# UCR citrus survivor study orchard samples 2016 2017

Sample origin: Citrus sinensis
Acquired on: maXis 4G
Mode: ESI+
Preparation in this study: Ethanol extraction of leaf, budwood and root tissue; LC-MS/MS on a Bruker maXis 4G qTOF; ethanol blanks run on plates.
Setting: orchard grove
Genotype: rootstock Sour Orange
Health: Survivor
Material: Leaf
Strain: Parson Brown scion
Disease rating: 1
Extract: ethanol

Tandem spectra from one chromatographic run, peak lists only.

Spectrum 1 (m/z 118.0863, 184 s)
117.0359	8
118.0866	100
118.1223	13

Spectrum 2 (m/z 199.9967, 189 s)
125.0017	8
128.9471	8
140.0501	9
158.0018	29
158.9625	15
159.9598	7
173.9689	13
175.9743	26
176.0161	42
176.9798	100
180.9429	9
182.9036	9
185.0548	8
187.9643	9
188.9717	7
193.9827	20
194.9924	44
199.9956	86

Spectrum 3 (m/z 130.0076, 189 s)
78.9946	79
88.9547	50
97.0081	83
98.9720	42
103.9953	63
104.0376	50
118.0061	52
119.9618	25
120.0218	44
130.0051	100

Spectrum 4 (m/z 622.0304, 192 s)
149.0615	8
161.1316	7
207.0616	9
287.9508	7
317.0694	7
337.1014	8
387.0835	6
393.9236	7
434.9869	6
439.9993	7
505.5832	6
539.9908	7
558.0048	6
572.5429	8
574.2478	7
589.6772	7
619.2260	10
622.0259	100

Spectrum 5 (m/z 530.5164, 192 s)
175.0364	37
177.0603	14
205.0478	16
207.0274	27
207.0661	100
209.8532	15
222.9605	14
268.0205	14
286.1283	14
337.2062	14
353.1095	14
369.1160	50
423.7111	16
446.1711	14
457.8318	25
500.1610	17
517.1185	17
526.0272	14

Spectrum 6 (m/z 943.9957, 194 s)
135.0440	16
231.1247	20
271.9873	19
336.0885	15
411.1118	14
480.1870	21
571.5862	16
637.0189	16
713.2208	15
736.5543	17
797.5847	14
806.6925	14
833.7751	17
842.8489	15
927.6316	15
940.3574	21
941.2777	14
943.9900	100

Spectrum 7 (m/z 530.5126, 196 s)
162.0542	100
205.0881	12
207.0544	23
254.0501	11
307.9709	11
309.0764	12
319.1297	13
323.1151	12
333.9844	12
339.4132	11
385.0746	12
440.5279	12
463.1351	11
482.7908	12
488.8701	12
507.5040	13
519.5047	13
527.2524	19

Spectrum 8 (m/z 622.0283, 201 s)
132.0983	7
135.0789	9
145.0461	7
177.0560	9
187.1087	7
301.0778	8
351.9525	9
366.0840	8
368.1246	13
413.9838	8
467.1927	9
538.8098	8
540.0027	7
566.9290	8
614.2306	8
618.8309	8
619.2342	13
622.0314	100

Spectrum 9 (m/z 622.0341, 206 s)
207.0443	11
210.0550	7
234.1208	7
245.0848	8
281.1753	11
289.0564	7
297.1042	7
311.0177	12
314.0834	8
318.0697	7
337.0989	8
394.1345	10
404.9028	9
540.0101	9
575.6180	8
619.7371	8
620.1840	8
622.0264	100

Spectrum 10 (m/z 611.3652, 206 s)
123.1159	22
127.0409	17
149.1338	41
179.1789	15
207.0683	14
271.2434	23
289.2564	24
291.2634	21
293.2747	29
297.2789	19
308.2682	14
309.2811	16
325.2708	41
327.2878	100
328.2906	30
345.2972	62
557.3293	14
593.3757	16

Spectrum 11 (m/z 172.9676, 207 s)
130.0085	10
131.9313	8
132.0009	11
143.0179	6
144.0233	20
149.0151	8
150.0140	100
150.9723	10
151.0171	9
155.0866	28
159.0672	9
161.0572	5
162.0037	10
163.0398	12
168.0201	6

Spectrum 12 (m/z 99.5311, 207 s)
77.9997	45
82.0200	21
87.0051	41
87.0718	13
88.0232	45
90.9466	14
96.0086	88
97.0286	100
98.0303	28
